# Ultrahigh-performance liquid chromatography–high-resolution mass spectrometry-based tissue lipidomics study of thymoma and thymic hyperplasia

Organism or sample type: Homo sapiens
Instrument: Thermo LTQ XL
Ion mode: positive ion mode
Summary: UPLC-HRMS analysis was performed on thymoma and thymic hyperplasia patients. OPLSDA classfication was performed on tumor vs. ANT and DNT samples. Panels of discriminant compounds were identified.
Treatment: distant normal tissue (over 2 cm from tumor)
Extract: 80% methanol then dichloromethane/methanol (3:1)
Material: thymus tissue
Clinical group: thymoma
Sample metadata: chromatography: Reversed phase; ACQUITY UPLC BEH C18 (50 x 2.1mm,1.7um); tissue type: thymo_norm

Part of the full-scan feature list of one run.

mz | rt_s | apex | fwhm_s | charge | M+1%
1022.357 | 969 | 1.4e4 | 10 | 1 | 89
895.731 | 969 | 1.0e4 | 6 | - | -
1082.832 | 969 | 7.9e3 | 8 | 1 | 91
198.688 | 969 | 6.2e3 | 23 | - | -
944.767 | 970 | 6.6e4 | 6 | 1 | 59
915.679 | 970 | 2.0e4 | 7 | 1 | 71
125.592 | 971 | 8.8e4 | 6 | - | -
125.370 | 971 | 7.9e4 | 6 | - | -
125.703 | 971 | 5.5e4 | 6 | - | -
848.719 | 971 | 2.1e4 | 6 | 1 | 36
1182.322 | 971 | 7.6e3 | 6 | 1 | 36
776.746 | 971 | 5.9e3 | 6 | 1 | 70
1171.336 | 971 | 5.7e3 | 6 | 1 | 53
1185.373 | 971 | 5.6e3 | 5 | 1 | 116
895.811 | 971 | 5.6e3 | 13 | 1 | 76
847.714 | 972 | 2.3e4 | 6 | - | -
846.728 | 972 | 9.6e3 | 5 | - | -
1179.321 | 972 | 7.8e3 | 7 | 1 | 114
144.065 | 972 | 6.0e3 | 39 | - | -
802.762 | 973 | 3.9e4 | 6 | 1 | 41
858.751 | 973 | 1.3e4 | 9 | - | -
198.685 | 973 | 7.2e3 | 9 | - | -
948.854 | 973 | 6.9e3 | 10 | 1 | 93
778.690 | 974 | 7.5e4 | 13 | 1 | 43
847.819 | 974 | 2.1e4 | 6 | 1 | 55
922.839 | 974 | 1.1e4 | 7 | 1 | 49
806.721 | 975 | 5.1e4 | 11 | - | -
171.149 | 975 | 4.5e4 | 418 | - | -
804.705 | 975 | 4.3e4 | 11 | 1 | 50
882.751 | 976 | 3.0e4 | 6 | 1 | 45
832.736 | 976 | 2.7e4 | 9 | 1 | 61
910.782 | 976 | 1.7e4 | 5 | 1 | 62
884.768 | 976 | 1.4e4 | 8 | 1 | 49
231.116 | 976 | 8.2e3 | 62 | - | -
946.782 | 977 | 6.4e4 | 6 | - | -
324.216 | 977 | 6.2e4 | 71 | - | -
116.143 | 977 | 5.7e4 | 121 | - | -
974.813 | 977 | 3.1e4 | 5 | 1 | 61
103.130 | 977 | 3.0e4 | 71 | - | -
856.736 | 977 | 2.4e4 | 7 | 1 | 50
632.631 | 977 | 7.8e3 | 30 | - | -
890.904 | 977 | 5.5e3 | 5 | - | -
740.675 | 978 | 8.8e4 | 7 | 1 | 39
102.309 | 978 | 2.1e4 | 5 | - | -
102.421 | 978 | 8.9e3 | 3 | - | -
771.644 | 978 | 6.9e3 | 7 | 1 | 40
105.424 | 978 | 5.8e3 | 4 | - | -
925.722 | 978 | 5.7e3 | 8 | 1 | 76
823.675 | 979 | 1.5e4 | 6 | 1 | 78
797.659 | 979 | 9.0e3 | 7 | 1 | 62
839.649 | 979 | 6.3e3 | 6 | 1 | 69
865.666 | 980 | 9.3e3 | 10 | 1 | 64
892.793 | 981 | 9.6e3 | 10 | - | -
844.663 | 981 | 5.9e3 | 8 | - | -
849.692 | 982 | 3.0e4 | 6 | 1 | 54
196.794 | 982 | 1.3e4 | 6 | - | -
830.724 | 983 | 8.3e3 | 22 | - | -
877.713 | 983 | 7.8e3 | 11 | - | -
821.722 | 983 | 6.5e3 | 10 | - | -
196.796 | 984 | 1.9e4 | 7 | - | -
896.879 | 984 | 1.8e4 | 7 | - | -
870.670 | 984 | 9.9e3 | 6 | 1 | 80
870.892 | 984 | 7.0e3 | 5 | - | -
871.671 | 984 | 6.6e3 | 5 | - | -
893.798 | 984 | 5.7e3 | 14 | - | -
794.746 | 984 | 5.6e3 | 29 | - | -
133.817 | 985 | 3.0e4 | 5 | - | -
133.595 | 985 | 2.7e4 | 5 | 3 | 24
870.711 | 985 | 2.2e4 | 9 | 1 | 61
283.741 | 985 | 1.7e4 | 11 | - | -
980.860 | 985 | 7.7e3 | 8 | - | -
901.721 | 986 | 8.1e4 | 9 | 1 | 65
897.741 | 986 | 5.6e4 | 7 | 1 | 29
1068.344 | 986 | 4.0e4 | 7 | 1 | 92
917.694 | 986 | 4.0e4 | 8 | 1 | 55
133.706 | 986 | 3.5e4 | 5 | - | -
102.980 | 986 | 3.1e4 | 7 | - | -
871.727 | 986 | 2.4e4 | 10 | 1 | 48
224.195 | 986 | 1.8e4 | 7 | 2 | 28
879.745 | 986 | 1.5e4 | 6 | 1 | 41
925.834 | 986 | 1.2e4 | 9 | - | -
224.446 | 986 | 1.0e4 | 6 | - | -
896.563 | 986 | 8.1e3 | 3 | 3 | 186
871.828 | 986 | 6.3e3 | 9 | - | -
892.696 | 986 | 6.2e3 | 8 | - | -
853.725 | 986 | 5.7e3 | 10 | - | -
875.707 | 987 | 3.6e4 | 12 | 1 | 67
196.798 | 987 | 2.4e4 | 6 | - | -
953.831 | 987 | 2.3e4 | 6 | 1 | 33
198.690 | 987 | 1.5e4 | 6 | - | -
897.845 | 987 | 1.5e4 | 6 | 1 | 61
1096.375 | 987 | 1.4e4 | 6 | 1 | 61
794.751 | 987 | 1.1e4 | 10 | - | -
938.811 | 987 | 1.1e4 | 8 | - | -
940.792 | 987 | 9.8e3 | 9 | - | -
217.691 | 987 | 9.4e3 | 9 | - | -
925.754 | 987 | 8.7e3 | 6 | - | -
831.726 | 987 | 7.3e3 | 20 | - | -
231.202 | 987 | 5.5e3 | 7 | - | -
754.690 | 987 | 4.4e4 | 13 | 1 | 49
891.681 | 987 | 1.9e4 | 11 | 1 | 59
896.938 | 987 | 8.0e3 | 6 | 1 | 44
972.799 | 987 | 7.9e3 | 3 | - | -
866.779 | 987 | 5.5e3 | 7 | - | -
974.813 | 988 | 2.7e4 | 7 | 1 | 63
198.688 | 988 | 1.3e4 | 8 | - | -
928.809 | 988 | 1.1e4 | 9 | - | -
388.392 | 988 | 8.7e3 | 120 | - | -
272.937 | 988 | 5.5e3 | 12 | - | -
937.792 | 988 | 5.5e3 | 11 | - | -
198.694 | 989 | 1.1e4 | 9 | - | -
862.773 | 989 | 7.7e3 | 10 | - | -
849.836 | 990 | 1.1e4 | 6 | 1 | 65
778.764 | 990 | 6.7e3 | 5 | - | -
804.777 | 991 | 2.3e4 | 6 | 1 | 54
218.138 | 991 | 8.2e3 | 14 | - | -
171.185 | 992 | 5.7e3 | 19 | - | -
912.799 | 993 | 7.1e4 | 6 | 1 | 55
976.829 | 994 | 7.7e4 | 5 | 1 | 54
324.216 | 994 | 5.9e4 | 11 | 1 | 14
102.533 | 994 | 4.1e4 | 4 | - | -
910.782 | 994 | 1.5e4 | 6 | 1 | 58
105.424 | 994 | 1.1e4 | 5 | - | -
896.801 | 994 | 9.5e3 | 4 | - | -
102.645 | 995 | 2.8e4 | 6 | - | -
105.648 | 995 | 1.9e4 | 5 | - | -
927.737 | 995 | 1.3e4 | 5 | 1 | 50
1157.035 | 995 | 1.1e4 | 7 | 1 | 74
105.759 | 995 | 7.9e3 | 3 | - | -
943.711 | 995 | 6.4e3 | 7 | 1 | 45
134.986 | 996 | 5.7e3 | 13 | - | -
196.793 | 997 | 1.4e4 | 13 | - | -
141.930 | 997 | 7.9e3 | 4 | - | -
851.708 | 998 | 3.2e4 | 6 | 1 | 50
1142.363 | 998 | 2.1e4 | 5 | 1 | 90
1117.885 | 998 | 1.8e4 | 7 | 1 | 72
867.683 | 998 | 1.3e4 | 8 | - | -
825.691 | 998 | 1.2e4 | 13 | 1 | 66
799.676 | 998 | 7.8e3 | 4 | - | -
502.314 | 999 | 6.2e3 | 28 | - | -
847.787 | 1001 | 3.4e4 | 4 | - | -
898.928 | 1001 | 2.2e4 | 7 | 1 | 81
211.691 | 1001 | 1.1e4 | 5 | - | -
927.778 | 1001 | 1.1e4 | 10 | - | -
927.852 | 1001 | 1.0e4 | 13 | - | -
919.711 | 1002 | 3.8e4 | 9 | 1 | 61
198.684 | 1002 | 3.1e4 | 10 | - | -
273.493 | 1002 | 2.9e4 | 8 | - | -
881.755 | 1002 | 1.8e4 | 4 | - | -
899.063 | 1002 | 1.4e4 | 4 | - | -
856.741 | 1002 | 1.4e4 | 7 | - | -
873.034 | 1002 | 1.4e4 | 7 | - | -
877.801 | 1002 | 1.3e4 | 4 | - | -
982.877 | 1002 | 1.2e4 | 7 | - | -
221.534 | 1002 | 8.7e3 | 4 | - | -
916.794 | 1002 | 7.7e3 | 9 | - | -
283.741 | 1003 | 4.5e4 | 7 | - | -
218.195 | 1003 | 4.0e4 | 7 | 2 | 19
224.699 | 1003 | 3.6e4 | 7 | 2 | 32
873.692 | 1003 | 2.8e4 | 8 | 1 | 56
873.894 | 1003 | 2.2e4 | 5 | - | -
873.641 | 1003 | 2.2e4 | 5 | - | -
218.446 | 1003 | 1.9e4 | 7 | - | -
224.949 | 1003 | 1.9e4 | 6 | - | -
855.734 | 1003 | 1.6e4 | 4 | - | -
872.517 | 1003 | 1.5e4 | 6 | 2 | 62
913.791 | 1003 | 1.5e4 | 6 | - | -
950.795 | 1003 | 1.4e4 | 6 | - | -
1093.884 | 1003 | 1.4e4 | 5 | 1 | 64
221.411 | 1003 | 1.3e4 | 5 | - | -
198.679 | 1003 | 1.1e4 | 6 | - | -
196.875 | 1003 | 9.8e3 | 7 | - | -
224.824 | 1003 | 8.7e3 | 4 | - | -
196.795 | 1004 | 4.6e4 | 8 | - | -
198.686 | 1004 | 2.5e4 | 8 | - | -
429.265 | 1004 | 1.9e4 | 4 | - | -
899.909 | 1004 | 1.8e4 | 5 | - | -
939.806 | 1004 | 1.6e4 | 8 | - | -
872.562 | 1004 | 1.3e4 | 5 | 3 | 217
196.715 | 1004 | 1.2e4 | 7 | - | -
930.823 | 1004 | 1.1e4 | 8 | - | -
899.042 | 1004 | 1.0e4 | 6 | - | -
804.779 | 1004 | 7.7e3 | 14 | - | -
899.118 | 1004 | 7.6e3 | 5 | - | -
877.721 | 1005 | 7.9e4 | 10 | 1 | 57
903.735 | 1005 | 7.0e4 | 10 | 1 | 66
893.696 | 1005 | 3.4e4 | 11 | 1 | 67
875.804 | 1005 | 2.5e4 | 5 | - | -
955.847 | 1005 | 2.4e4 | 7 | 1 | 70
872.607 | 1005 | 1.9e4 | 4 | 3 | 85
872.914 | 1005 | 1.9e4 | 6 | - | -
899.962 | 1005 | 1.4e4 | 6 | - | -
198.681 | 1005 | 1.3e4 | 9 | - | -
198.691 | 1005 | 1.1e4 | 8 | - | -
898.573 | 1005 | 1.1e4 | 4 | 3 | 257
198.694 | 1005 | 8.2e3 | 9 | - | -
758.220 | 1005 | 7.6e3 | 18 | - | -
136.061 | 1005 | 6.9e3 | 11 | - | -
872.856 | 1005 | 4.1e4 | 8 | 1 | 65
198.688 | 1005 | 2.4e4 | 7 | - | -
708.508 | 1005 | 9.0e3 | 11 | - | -
102.757 | 1006 | 3.8e4 | 11 | - | -
1113.010 | 1006 | 1.4e4 | 5 | 1 | 104
218.138 | 1006 | 7.4e3 | 13 | - | -
378.999 | 1006 | 5.9e3 | 12 | - | -
976.829 | 1007 | 1.8e4 | 8 | 1 | 77
265.195 | 1007 | 8.0e3 | 10 | - | -
173.201 | 1007 | 6.3e3 | 9 | - | -
275.277 | 1007 | 5.7e3 | 5 | - | -
302.304 | 1008 | 7.2e3 | 9 | - | -
388.340 | 1008 | 6.6e3 | 8 | - | -
121.120 | 1009 | 8.2e3 | 7 | - | -
114.065 | 1009 | 6.3e3 | 7 | - | -
318.299 | 1009 | 6.1e3 | 10 | - | -
178.037 | 1009 | 6.1e3 | 5 | - | -
978.844 | 1010 | 6.0e4 | 7 | 1 | 56
105.648 | 1010 | 1.2e4 | 4 | - | -
891.736 | 1010 | 6.0e3 | 7 | 1 | 70
102.868 | 1011 | 2.0e4 | 10 | - | -
1185.067 | 1011 | 7.0e3 | 7 | 1 | 79
119.089 | 1011 | 6.2e3 | 5 | - | -
228.149 | 1011 | 5.7e3 | 10 | - | -
912.797 | 1012 | 4.1e4 | 7 | 1 | 72
436.340 | 1012 | 3.5e4 | 11 | 1 | 21
940.828 | 1012 | 1.6e4 | 15 | 1 | 75
1159.051 | 1012 | 1.5e4 | 7 | 1 | 70
929.752 | 1012 | 7.8e3 | 9 | 1 | 86
105.871 | 1012 | 6.4e3 | 6 | - | -
168.122 | 1012 | 6.3e3 | 12 | - | -
324.216 | 1013 | 6.0e4 | 10 | 1 | 14
116.143 | 1013 | 5.4e4 | 11 | - | -
130.158 | 1013 | 1.6e4 | 11 | - | -
839.707 | 1013 | 6.9e3 | 7 | 1 | 83
1133.038 | 1014 | 6.9e3 | 6 | 1 | 89
813.693 | 1014 | 6.8e3 | 8 | - | -
139.122 | 1014 | 6.7e3 | 10 | - | -
100.202 | 1015 | 7.2e4 | 3 | - | -
826.776 | 1015 | 8.6e3 | 9 | - | -
848.800 | 1017 | 4.3e4 | 4 | - | -
876.826 | 1017 | 2.6e4 | 3 | - | -
874.835 | 1018 | 8.7e4 | 3 | - | -
900.852 | 1018 | 7.6e4 | 3 | - | -
900.644 | 1018 | 1.8e4 | 5 | - | -
901.066 | 1018 | 8.8e3 | 5 | - | -
196.791 | 1019 | 3.0e4 | 9 | - | -
198.689 | 1019 | 2.2e4 | 10 | - | -
852.793 | 1019 | 1.7e4 | 12 | - | -
221.915 | 1019 | 1.2e4 | 6 | - | -
874.529 | 1019 | 1.1e4 | 6 | - | -
218.824 | 1019 | 1.1e4 | 4 | - | -
212.195 | 1019 | 1.1e4 | 7 | - | -
901.114 | 1019 | 9.4e3 | 4 | 2 | 86
877.820 | 1020 | 3.8e4 | 9 | - | -
218.699 | 1020 | 3.7e4 | 7 | 2 | 22
875.872 | 1020 | 3.6e4 | 6 | - | -
225.203 | 1020 | 3.2e4 | 7 | 2 | 34
849.747 | 1020 | 3.0e4 | 5 | - | -
273.493 | 1020 | 2.9e4 | 7 | - | -
825.759 | 1020 | 2.6e4 | 7 | - | -
875.907 | 1020 | 1.9e4 | 6 | - | -
225.453 | 1020 | 1.8e4 | 7 | - | -
429.252 | 1020 | 1.7e4 | 8 | - | -
922.729 | 1020 | 1.6e4 | 11 | - | -
618.120 | 1020 | 1.4e4 | 8 | - | -
875.158 | 1020 | 1.2e4 | 5 | 2 | 141
901.593 | 1020 | 1.1e4 | 7 | 3 | 150
869.698 | 1020 | 1.0e4 | 14 | - | -
944.822 | 1020 | 9.2e3 | 7 | - | -
315.369 | 1020 | 8.8e3 | 9 | - | -
241.456 | 1020 | 8.7e3 | 9 | - | -
103.428 | 1020 | 8.5e3 | 5 | - | -
901.079 | 1020 | 8.5e3 | 5 | - | -
154.532 | 1020 | 5.6e3 | 7 | - | -
196.793 | 1020 | 5.1e4 | 8 | - | -
283.741 | 1020 | 3.9e4 | 7 | - | -
198.686 | 1020 | 3.2e4 | 5 | - | -
902.866 | 1020 | 2.5e4 | 8 | 1 | 40
853.723 | 1020 | 2.3e4 | 12 | 1 | 71
218.950 | 1020 | 2.2e4 | 6 | - | -
896.715 | 1020 | 2.2e4 | 5 | - | -
904.798 | 1020 | 2.1e4 | 8 | - | -
794.740 | 1020 | 2.0e4 | 6 | - | -
852.777 | 1020 | 1.6e4 | 5 | - | -
849.830 | 1020 | 1.5e4 | 4 | - | -
965.812 | 1020 | 1.5e4 | 8 | - | -
942.828 | 1020 | 1.3e4 | 5 | - | -
874.499 | 1020 | 1.2e4 | 6 | - | -
100.537 | 1020 | 1.1e4 | 7 | - | -
196.713 | 1020 | 1.1e4 | 6 | - | -
196.873 | 1020 | 1.0e4 | 8 | - | -
916.809 | 1020 | 9.0e3 | 7 | - | -
883.765 | 1020 | 8.4e3 | 7 | - | -
212.446 | 1020 | 7.2e3 | 7 | - | -
198.695 | 1020 | 7.2e3 | 11 | - | -
172.133 | 1020 | 6.4e3 | 18 | - | -
954.845 | 1021 | 8.0e4 | 13 | - | -
103.316 | 1021 | 7.8e4 | 10 | - | -
879.737 | 1021 | 6.8e4 | 10 | 1 | 73
905.751 | 1021 | 5.8e4 | 11 | 1 | 62
102.981 | 1021 | 4.3e4 | 9 | - | -
956.860 | 1021 | 2.8e4 | 12 | 1 | 90
900.880 | 1021 | 2.8e4 | 8 | - | -
874.651 | 1021 | 2.7e4 | 6 | 3 | 84
900.661 | 1021 | 2.0e4 | 7 | 1 | 56
782.735 | 1021 | 1.8e4 | 9 | 1 | 41
900.917 | 1021 | 1.7e4 | 8 | - | -
848.708 | 1021 | 1.6e4 | 6 | 1 | 63
903.761 | 1021 | 1.4e4 | 6 | - | -
848.839 | 1021 | 1.4e4 | 8 | - | -
874.605 | 1021 | 1.2e4 | 8 | 3 | 160
901.652 | 1021 | 7.8e3 | 6 | - | -
959.878 | 1021 | 6.5e3 | 7 | - | -
198.671 | 1021 | 6.1e3 | 4 | - | -
190.780 | 1021 | 6.1e3 | 11 | - | -
921.726 | 1022 | 2.9e4 | 10 | - | -
1115.025 | 1022 | 2.0e4 | 5 | 1 | 60
874.902 | 1022 | 2.0e4 | 8 | - | -
874.576 | 1022 | 1.4e4 | 7 | 3 | 231
901.902 | 1022 | 1.3e4 | 3 | 1 | 70
928.786 | 1022 | 1.2e4 | 11 | - | -
875.029 | 1022 | 1.1e4 | 6 | - | -
1142.260 | 1022 | 8.4e3 | 10 | - | -
575.466 | 1022 | 7.9e3 | 9 | - | -
598.574 | 1022 | 6.4e3 | 16 | - | -
856.774 | 1023 | 2.8e4 | 6 | 1 | 77
895.712 | 1023 | 2.5e4 | 10 | - | -
198.691 | 1023 | 1.3e4 | 8 | - | -
1089.010 | 1023 | 9.0e3 | 4 | - | -
955.847 | 1024 | 5.4e4 | 13 | - | -
978.844 | 1024 | 1.4e4 | 8 | 1 | 76
388.341 | 1024 | 7.6e3 | 3 | - | -
780.704 | 1024 | 7.6e3 | 8 | 1 | 67
922.784 | 1024 | 5.8e3 | 7 | - | -
884.805 | 1025 | 8.8e3 | 5 | 1 | 71
844.737 | 1025 | 7.1e3 | 14 | 1 | 66
818.721 | 1025 | 6.6e3 | 8 | - | -
840.790 | 1026 | 1.2e4 | 9 | - | -
267.982 | 1026 | 7.8e3 | 33 | - | -
792.704 | 1026 | 6.9e3 | 9 | - | -
833.776 | 1026 | 6.4e3 | 6 | - | -
750.729 | 1026 | 6.2e3 | 6 | - | -
980.861 | 1027 | 2.3e4 | 8 | 1 | 74
858.788 | 1027 | 8.8e3 | 8 | - | -
1187.082 | 1027 | 7.4e3 | 8 | 1 | 71
867.738 | 1027 | 6.1e3 | 7 | 1 | 60
1161.065 | 1027 | 5.7e3 | 7 | 1 | 88
914.813 | 1028 | 6.4e4 | 8 | 1 | 68
942.843 | 1029 | 2.3e4 | 8 | 1 | 64
893.753 | 1029 | 6.3e3 | 6 | 1 | 76
829.722 | 1030 | 1.7e4 | 6 | 1 | 64
880.833 | 1030 | 9.2e3 | 9 | - | -
871.755 | 1030 | 6.1e3 | 11 | - | -
845.698 | 1031 | 6.0e3 | 8 | - | -
902.738 | 1034 | 1.2e4 | 8 | - | -
526.291 | 1034 | 6.3e3 | 4 | - | -
121.124 | 1034 | 6.1e3 | 6 | - | -
103.316 | 1035 | 2.7e4 | 6 | 3 | 18
960.890 | 1035 | 7.0e3 | 7 | 1 | 90
103.205 | 1036 | 4.8e4 | 7 | - | -
903.849 | 1036 | 4.7e4 | 6 | 1 | 68
219.203 | 1036 | 1.8e4 | 7 | - | -
897.726 | 1036 | 1.7e4 | 10 | 1 | 73
877.864 | 1036 | 1.3e4 | 7 | - | -
225.957 | 1036 | 1.0e4 | 6 | - | -
219.454 | 1036 | 9.4e3 | 7 | - | -
196.713 | 1036 | 6.6e3 | 7 | - | -
881.754 | 1036 | 6.9e4 | 8 | 1 | 50
103.540 | 1036 | 5.8e4 | 9 | - | -
283.741 | 1036 | 2.5e4 | 8 | - | -
225.707 | 1036 | 1.5e4 | 6 | 2 | 44
429.232 | 1036 | 1.2e4 | 8 | - | -
903.728 | 1036 | 1.1e4 | 5 | - | -
906.813 | 1036 | 9.9e3 | 6 | - | -
618.091 | 1036 | 9.0e3 | 6 | - | -
965.768 | 1036 | 8.0e3 | 8 | - | -
241.444 | 1036 | 7.1e3 | 6 | - | -
198.680 | 1036 | 6.6e3 | 11 | - | -
603.448 | 1036 | 6.5e3 | 7 | - | -
946.840 | 1036 | 6.1e3 | 11 | - | -
315.355 | 1036 | 6.0e3 | 8 | - | -
212.699 | 1036 | 6.0e3 | 5 | - | -
828.780 | 1036 | 5.5e3 | 8 | - | -
907.767 | 1037 | 4.8e4 | 10 | 1 | 65
876.753 | 1037 | 3.7e4 | 9 | 1 | 61
902.763 | 1037 | 2.8e4 | 9 | 1 | 62
196.794 | 1037 | 2.5e4 | 9 | - | -
855.739 | 1037 | 2.4e4 | 8 | 1 | 51
876.860 | 1037 | 2.1e4 | 7 | 1 | 78
902.876 | 1037 | 1.9e4 | 5 | 1 | 71
923.741 | 1037 | 1.8e4 | 9 | 1 | 86
273.493 | 1037 | 1.8e4 | 10 | - | -
198.683 | 1037 | 1.7e4 | 5 | - | -
876.935 | 1037 | 1.1e4 | 5 | 1 | 55
902.687 | 1037 | 1.1e4 | 6 | - | -
877.741 | 1037 | 1.0e4 | 8 | - | -
876.652 | 1037 | 1.0e4 | 6 | 3 | 87
871.713 | 1037 | 8.2e3 | 8 | - | -
832.737 | 1037 | 7.2e3 | 7 | - | -
603.499 | 1037 | 7.1e3 | 7 | - | -
603.486 | 1037 | 6.2e3 | 6 | - | -
